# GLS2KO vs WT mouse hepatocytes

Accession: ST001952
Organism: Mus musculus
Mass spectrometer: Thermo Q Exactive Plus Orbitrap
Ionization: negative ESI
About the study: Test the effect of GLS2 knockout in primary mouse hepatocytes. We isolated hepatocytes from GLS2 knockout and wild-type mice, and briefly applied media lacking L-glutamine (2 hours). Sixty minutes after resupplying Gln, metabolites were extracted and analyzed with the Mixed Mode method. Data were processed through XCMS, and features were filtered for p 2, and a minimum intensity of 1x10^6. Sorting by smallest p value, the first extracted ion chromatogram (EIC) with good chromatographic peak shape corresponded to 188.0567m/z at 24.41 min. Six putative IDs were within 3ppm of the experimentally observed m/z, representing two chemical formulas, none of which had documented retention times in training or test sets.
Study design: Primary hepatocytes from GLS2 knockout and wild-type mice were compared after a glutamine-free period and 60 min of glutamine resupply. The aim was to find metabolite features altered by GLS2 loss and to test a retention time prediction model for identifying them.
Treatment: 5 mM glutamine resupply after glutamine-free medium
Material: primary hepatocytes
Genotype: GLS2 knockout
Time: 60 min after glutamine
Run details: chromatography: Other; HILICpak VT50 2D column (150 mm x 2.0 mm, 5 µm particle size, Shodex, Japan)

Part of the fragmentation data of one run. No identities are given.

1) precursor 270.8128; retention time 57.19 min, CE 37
(126.9054 100.0)

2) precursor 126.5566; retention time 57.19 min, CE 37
(126.9053 100.0)
(127.0490 0.5)

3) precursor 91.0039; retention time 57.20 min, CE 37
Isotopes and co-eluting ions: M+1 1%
(72.3272 100.0)

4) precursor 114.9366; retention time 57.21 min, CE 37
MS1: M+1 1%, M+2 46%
(50.3839 1.8)
(51.8319 2.1)
(55.7059 2.1)
(57.9425 1.9)
(73.6610 2.8)
(91.6877 2.2)
(114.9365 100.0)

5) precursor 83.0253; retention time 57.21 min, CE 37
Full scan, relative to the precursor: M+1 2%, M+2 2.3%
(56.1963 4.3)
(61.3134 3.6)
(69.9319 3.8)
(72.1385 7.2)
(72.1420 6.7)
(83.0253 100.0)

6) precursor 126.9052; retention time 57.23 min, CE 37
(126.9053 100.0)

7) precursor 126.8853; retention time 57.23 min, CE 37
(126.9053 100.0)

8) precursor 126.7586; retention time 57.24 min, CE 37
(126.9054 100.0)

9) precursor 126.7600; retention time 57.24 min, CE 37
(126.9054 100.0)
(127.0482 0.5)

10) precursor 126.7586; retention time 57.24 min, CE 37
(126.9054 100.0)
(127.0490 0.8)

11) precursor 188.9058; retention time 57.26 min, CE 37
(52.6890 18.7)
(54.1744 16.8)
(72.9534 18.8)
(78.5745 21.4)
(81.3560 17.9)
(97.6607 20.6)
(166.9681 19.7)
(174.8905 100.0)

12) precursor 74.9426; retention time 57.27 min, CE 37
(72.0958 8.5)
(72.9933 100.0)

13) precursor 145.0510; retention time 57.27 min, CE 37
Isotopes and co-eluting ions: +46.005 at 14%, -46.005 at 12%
(51.4047 99.5)
(53.9155 95.7)
(61.5243 100.0)
(74.9223 86.9)
(84.2035 86.0)
(85.4937 95.0)
(87.7184 83.6)

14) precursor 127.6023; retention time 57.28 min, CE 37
(62.7076 86.5)
(72.3990 100.0)
(103.1762 88.4)
(118.1720 87.5)

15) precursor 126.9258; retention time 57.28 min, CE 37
(126.9053 100.0)

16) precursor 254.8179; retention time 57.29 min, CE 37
(126.9054 100.0)
(155.0418 2.7)
(200.9765 2.9)
(254.8191 6.0)

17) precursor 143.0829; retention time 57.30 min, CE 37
(92.0374 100.0)
(135.1353 92.5)

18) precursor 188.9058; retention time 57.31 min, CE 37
(61.0456 18.9)
(61.2367 17.3)
(70.2497 18.3)
(71.1160 100.0)
(72.5147 17.6)
(77.6844 16.0)
(126.9047 17.5)

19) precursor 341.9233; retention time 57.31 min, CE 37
(51.1246 2.1)
(53.3503 2.5)
(64.6091 2.2)
(77.6676 2.4)
(119.8191 2.3)
(126.1945 2.3)
(126.9054 100.0)

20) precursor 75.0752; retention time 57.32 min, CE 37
(72.9932 100.0)

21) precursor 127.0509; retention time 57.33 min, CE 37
(126.9054 100.0)

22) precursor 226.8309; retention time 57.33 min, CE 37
(99.9259 66.6)
(126.8559 2.3)
(151.9673 2.7)
(226.8308 100.0)

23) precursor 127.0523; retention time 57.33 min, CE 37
(126.9054 100.0)
(127.0498 0.9)

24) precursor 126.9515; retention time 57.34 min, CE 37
(126.9053 100.0)

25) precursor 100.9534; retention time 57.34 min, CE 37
(84.9514 100.0)

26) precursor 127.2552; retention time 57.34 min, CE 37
(126.9052 100.0)
(127.0497 1.2)

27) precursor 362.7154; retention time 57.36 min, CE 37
(60.5330 7.2)
(63.3756 6.9)
(72.3958 9.4)
(72.3992 7.8)
(75.1401 7.0)
(101.2024 7.0)
(122.8089 7.1)
(126.9053 80.1)
(289.4069 7.1)
(362.7165 100.0)

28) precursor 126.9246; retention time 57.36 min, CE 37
(126.9052 100.0)
(127.0481 0.7)

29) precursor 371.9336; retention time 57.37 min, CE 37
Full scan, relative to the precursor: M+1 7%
(126.9053 100.0)

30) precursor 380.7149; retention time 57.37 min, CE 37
(126.9053 100.0)
(380.7151 10.2)

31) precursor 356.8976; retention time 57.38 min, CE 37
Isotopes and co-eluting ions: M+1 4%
(126.9054 100.0)

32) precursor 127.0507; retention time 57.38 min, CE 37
(126.9053 100.0)

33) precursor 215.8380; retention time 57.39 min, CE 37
(51.5458 1.3)
(95.8368 1.6)
(126.1983 1.4)
(126.9053 53.5)
(166.2458 1.4)
(215.8383 100.0)

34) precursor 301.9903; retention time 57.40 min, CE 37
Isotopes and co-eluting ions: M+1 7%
(102.0562 3.7)
(126.9053 100.0)

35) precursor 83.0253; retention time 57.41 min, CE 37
(70.2716 100.0)
(73.1332 82.6)

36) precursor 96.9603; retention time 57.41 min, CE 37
(50.6829 3.3)
(50.6859 3.2)
(64.8592 3.1)
(76.5412 3.3)
(78.9589 3.4)
(79.9578 3.7)
(96.9603 100.0)

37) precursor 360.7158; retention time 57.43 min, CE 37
(64.0226 6.0)
(126.9053 73.3)
(267.7934 6.9)
(270.0737 6.7)
(316.1906 6.3)
(360.7149 100.0)

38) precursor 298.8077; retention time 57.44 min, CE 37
(87.9368 27.4)
(93.0419 26.8)
(94.1052 32.1)
(126.9058 100.0)
(200.1946 33.3)
(265.1320 29.9)
(296.2606 26.7)

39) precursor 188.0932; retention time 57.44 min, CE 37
(72.0456 100.0)
(104.1980 17.2)
(109.5789 18.9)
(133.0472 18.3)
(171.4946 18.6)

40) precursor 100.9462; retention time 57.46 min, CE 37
(70.9937 0.7)
(84.9514 4.0)
(100.9463 100.0)

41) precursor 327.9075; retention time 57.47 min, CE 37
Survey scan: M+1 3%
(126.9054 100.0)

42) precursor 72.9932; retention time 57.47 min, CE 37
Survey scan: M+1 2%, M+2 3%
(72.7155 24.0)
(72.9934 100.0)

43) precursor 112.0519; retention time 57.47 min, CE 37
(72.3973 13.4)
(95.7576 14.9)
(107.3573 15.3)
(107.6884 14.3)
(112.0520 100.0)

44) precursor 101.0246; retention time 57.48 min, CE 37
(84.9514 100.0)

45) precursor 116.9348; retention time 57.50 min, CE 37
(58.1071 4.3)
(70.8462 31.3)
(73.0297 45.2)
(94.9012 4.1)
(97.3894 8.4)
(116.9351 100.0)

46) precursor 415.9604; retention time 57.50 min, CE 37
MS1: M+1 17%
(73.4136 3.6)
(93.6613 2.9)
(126.9053 100.0)
(140.1179 3.3)
(290.5540 2.4)

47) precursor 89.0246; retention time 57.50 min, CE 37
(84.1187 37.4)
(89.0250 100.0)

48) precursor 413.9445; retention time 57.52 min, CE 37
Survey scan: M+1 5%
(56.1834 4.1)
(56.7912 3.5)
(80.4456 3.6)
(83.4640 4.3)
(126.9051 100.0)
(133.2527 4.2)
(252.4122 3.8)
(324.5623 5.0)
(400.2025 4.4)

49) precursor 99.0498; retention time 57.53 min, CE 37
(82.9543 100.0)

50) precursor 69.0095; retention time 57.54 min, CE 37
(63.3196 46.4)
(69.0096 100.0)

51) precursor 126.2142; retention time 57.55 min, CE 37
(58.4058 55.5)
(78.7961 64.9)
(84.9470 62.0)
(126.2109 100.0)

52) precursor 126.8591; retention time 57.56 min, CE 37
(126.9053 100.0)
(127.0482 0.6)

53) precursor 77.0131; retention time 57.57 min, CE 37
(51.9063 18.8)
(52.1918 16.3)
(72.9880 17.8)
(77.0133 100.0)

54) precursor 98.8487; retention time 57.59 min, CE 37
(82.9544 100.0)

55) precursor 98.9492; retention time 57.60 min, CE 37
(82.9543 4.1)
(98.9493 100.0)

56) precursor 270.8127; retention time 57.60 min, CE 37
(71.8410 3.0)
(126.9054 100.0)

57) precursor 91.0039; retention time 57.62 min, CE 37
(60.6868 62.8)
(60.8509 60.6)
(72.4045 100.0)
(77.5232 67.1)
(79.1237 50.4)
(81.9896 56.2)

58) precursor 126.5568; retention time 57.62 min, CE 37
(126.9052 100.0)

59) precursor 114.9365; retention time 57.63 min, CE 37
(73.6629 2.0)
(75.6960 1.8)
(80.8284 2.3)
(85.8029 2.0)
(100.5435 1.9)
(114.9365 100.0)

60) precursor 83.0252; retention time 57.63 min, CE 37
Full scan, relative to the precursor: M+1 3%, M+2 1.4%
(50.2036 3.9)
(54.1516 4.2)
(72.3246 7.0)
(83.0252 100.0)

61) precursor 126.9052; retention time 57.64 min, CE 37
(126.9054 100.0)

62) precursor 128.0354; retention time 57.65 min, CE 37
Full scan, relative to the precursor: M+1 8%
(59.5756 12.3)
(69.3515 12.3)
(72.1402 27.4)
(79.1653 14.1)
(87.6007 13.0)
(115.0351 11.8)
(128.0355 100.0)

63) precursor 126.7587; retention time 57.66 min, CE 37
(126.9054 100.0)

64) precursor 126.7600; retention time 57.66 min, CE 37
(126.9053 100.0)

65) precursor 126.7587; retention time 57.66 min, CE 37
(126.9053 100.0)
(127.0496 0.8)

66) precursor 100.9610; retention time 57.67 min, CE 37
(84.9514 100.0)

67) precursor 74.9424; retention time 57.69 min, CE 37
(72.9932 100.0)
(74.9422 7.6)

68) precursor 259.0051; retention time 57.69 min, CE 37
(75.0092 100.0)
(91.0075 85.7)
(115.0843 87.3)
(234.1784 91.9)

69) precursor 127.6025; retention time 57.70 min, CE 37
(54.0081 93.1)
(114.9965 100.0)

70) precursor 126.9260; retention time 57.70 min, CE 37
(126.9053 100.0)
(127.0499 0.8)

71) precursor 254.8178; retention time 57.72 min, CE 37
(114.0562 2.1)
(126.9054 100.0)
(254.8184 9.8)

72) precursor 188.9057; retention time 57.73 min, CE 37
(51.2997 16.2)
(54.5061 12.0)
(71.1175 100.0)
(80.8855 13.3)
(95.4155 16.6)
(126.9052 25.9)
(134.4670 14.1)

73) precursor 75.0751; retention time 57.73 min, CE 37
(72.9932 100.0)

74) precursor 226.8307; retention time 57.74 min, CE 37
(54.4791 2.6)
(55.7207 2.7)
(72.4008 4.7)
(89.3404 2.8)
(91.1518 2.8)
(99.9260 70.9)
(107.7179 2.5)
(168.7154 2.8)
(211.5128 3.1)
(226.8308 100.0)

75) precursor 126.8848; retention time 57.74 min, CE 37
(126.9054 100.0)
(127.0496 0.5)

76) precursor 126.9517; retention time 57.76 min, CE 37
(126.9053 100.0)

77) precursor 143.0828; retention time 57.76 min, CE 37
(51.3292 9.7)
(58.6757 10.1)
(70.4974 100.0)
(70.5016 21.5)
(91.0259 10.1)
(91.6998 9.3)

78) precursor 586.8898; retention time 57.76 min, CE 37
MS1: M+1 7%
(56.9680 9.5)
(84.0813 7.8)
(126.9053 100.0)
(394.4262 8.4)
(412.4920 9.5)

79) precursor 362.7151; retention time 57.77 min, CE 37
(62.0190 5.7)
(73.0090 6.8)
(126.9054 43.1)
(277.1345 5.9)
(362.7154 100.0)

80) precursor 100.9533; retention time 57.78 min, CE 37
(84.9514 100.0)

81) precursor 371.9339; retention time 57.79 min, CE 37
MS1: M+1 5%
(126.9052 100.0)

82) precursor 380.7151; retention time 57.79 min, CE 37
(126.9052 100.0)
(380.7156 13.6)

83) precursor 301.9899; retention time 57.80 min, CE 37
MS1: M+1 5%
(71.0560 2.9)
(102.0562 3.7)
(126.9052 100.0)

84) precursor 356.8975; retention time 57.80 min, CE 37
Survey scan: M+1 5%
(126.9052 100.0)

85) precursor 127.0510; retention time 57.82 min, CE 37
(126.9053 100.0)

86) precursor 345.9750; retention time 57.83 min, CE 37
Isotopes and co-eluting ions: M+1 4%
(55.1354 9.6)
(61.2941 10.5)
(91.9161 11.7)
(96.8964 11.8)
(100.9464 100.0)
(101.4745 10.9)
(180.4224 12.4)

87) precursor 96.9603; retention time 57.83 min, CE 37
(61.8054 3.4)
(73.3590 4.1)
(77.4778 3.5)
(96.9603 100.0)

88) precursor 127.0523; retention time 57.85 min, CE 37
(126.9053 100.0)

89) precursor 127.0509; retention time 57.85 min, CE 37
(126.9053 100.0)
(127.0514 0.6)

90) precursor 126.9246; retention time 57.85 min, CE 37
(126.9052 100.0)
(127.0516 0.8)

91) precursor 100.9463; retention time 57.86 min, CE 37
(84.9514 3.9)
(100.9463 100.0)

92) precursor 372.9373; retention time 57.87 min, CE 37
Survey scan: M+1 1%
(126.9054 100.0)

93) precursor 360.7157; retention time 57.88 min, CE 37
(103.8470 4.9)
(126.9054 64.1)
(142.9897 5.8)
(360.7151 100.0)

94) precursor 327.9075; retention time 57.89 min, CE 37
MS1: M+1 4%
(126.9053 100.0)

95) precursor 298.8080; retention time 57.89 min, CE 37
(84.5778 42.1)
(88.2335 38.0)
(105.5022 43.2)
(118.0572 44.8)
(126.9054 100.0)
(132.5458 54.1)
(189.6198 41.6)

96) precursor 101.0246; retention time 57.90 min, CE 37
(84.9514 100.0)

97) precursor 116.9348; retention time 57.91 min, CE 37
(55.2517 4.5)
(73.0296 30.2)
(77.0441 4.9)
(106.7921 5.8)
(116.9351 100.0)

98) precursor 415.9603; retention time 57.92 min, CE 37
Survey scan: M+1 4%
(51.5851 2.2)
(112.6211 2.1)
(126.9054 100.0)
(131.2461 2.3)
(235.8564 2.3)
(309.5255 2.1)
(329.1790 2.1)

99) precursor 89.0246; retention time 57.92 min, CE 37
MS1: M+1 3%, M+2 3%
(67.4873 43.3)
(71.4662 87.9)
(71.4700 100.0)
(74.7280 44.7)
(82.9056 39.8)
(89.0246 86.6)

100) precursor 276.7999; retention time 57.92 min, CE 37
(50.0660 2.8)
(55.0088 2.7)
(66.9324 2.7)
(69.0669 2.8)
(126.9054 96.8)
(182.1221 2.7)
(264.0634 2.9)
(276.7999 100.0)

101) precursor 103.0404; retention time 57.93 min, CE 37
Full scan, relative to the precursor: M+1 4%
(59.0138 100.0)
(60.8502 4.3)
(71.2456 3.6)
(72.6223 6.3)
(103.0406 15.4)

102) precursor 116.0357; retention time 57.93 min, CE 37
(66.2895 22.1)
(71.4850 100.0)
(99.1798 21.6)

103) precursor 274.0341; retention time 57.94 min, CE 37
(70.0708 8.2)
(98.9492 100.0)
(142.1018 9.9)
(193.1981 10.5)
(219.9702 8.9)

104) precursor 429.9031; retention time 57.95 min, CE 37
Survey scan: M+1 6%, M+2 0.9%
(126.9054 100.0)

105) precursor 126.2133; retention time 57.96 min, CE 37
(64.5467 37.5)
(67.8326 41.0)
(72.8273 46.5)
(103.5353 40.6)
(118.1089 49.8)
(126.2105 100.0)

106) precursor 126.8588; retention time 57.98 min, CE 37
(126.9053 100.0)

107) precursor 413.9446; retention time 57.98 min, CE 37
(52.7245 3.1)
(68.8750 2.9)
(71.0667 3.2)
(84.0515 3.1)
(95.4130 3.6)
(126.9053 100.0)
(223.5718 3.5)

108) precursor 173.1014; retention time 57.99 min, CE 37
(66.0510 41.2)
(75.0418 43.0)
(85.0299 85.4)
(95.1031 47.4)
(140.1045 45.6)
(167.1087 43.5)
(173.1024 100.0)

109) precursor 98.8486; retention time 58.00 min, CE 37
(82.9544 100.0)

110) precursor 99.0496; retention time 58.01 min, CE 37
(82.9544 100.0)

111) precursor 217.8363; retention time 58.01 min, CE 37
(50.9973 3.6)
(126.9054 50.3)
(198.0826 3.8)
(217.8363 100.0)

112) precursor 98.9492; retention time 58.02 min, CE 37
(82.9543 4.4)
(98.9493 100.0)

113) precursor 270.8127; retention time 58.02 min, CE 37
(71.1092 3.8)
(126.9053 100.0)

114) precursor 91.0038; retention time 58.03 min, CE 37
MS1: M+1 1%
(72.6464 100.0)

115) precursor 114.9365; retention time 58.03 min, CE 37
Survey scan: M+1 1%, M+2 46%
(53.6599 2.3)
(59.3295 2.4)
(62.8509 2.9)
(67.3705 2.3)
(72.4035 4.6)
(91.6896 2.7)
(97.6542 2.5)
(102.2872 2.6)
(108.7740 2.3)
(114.9366 100.0)

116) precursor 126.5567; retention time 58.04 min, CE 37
(126.9053 100.0)
(127.0485 0.7)

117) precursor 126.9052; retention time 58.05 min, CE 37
(126.9053 100.0)

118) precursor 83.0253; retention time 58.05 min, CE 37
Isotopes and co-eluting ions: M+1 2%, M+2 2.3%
(60.6134 4.2)
(72.3240 7.6)
(72.3274 6.4)
(75.3498 3.9)
(83.0252 100.0)
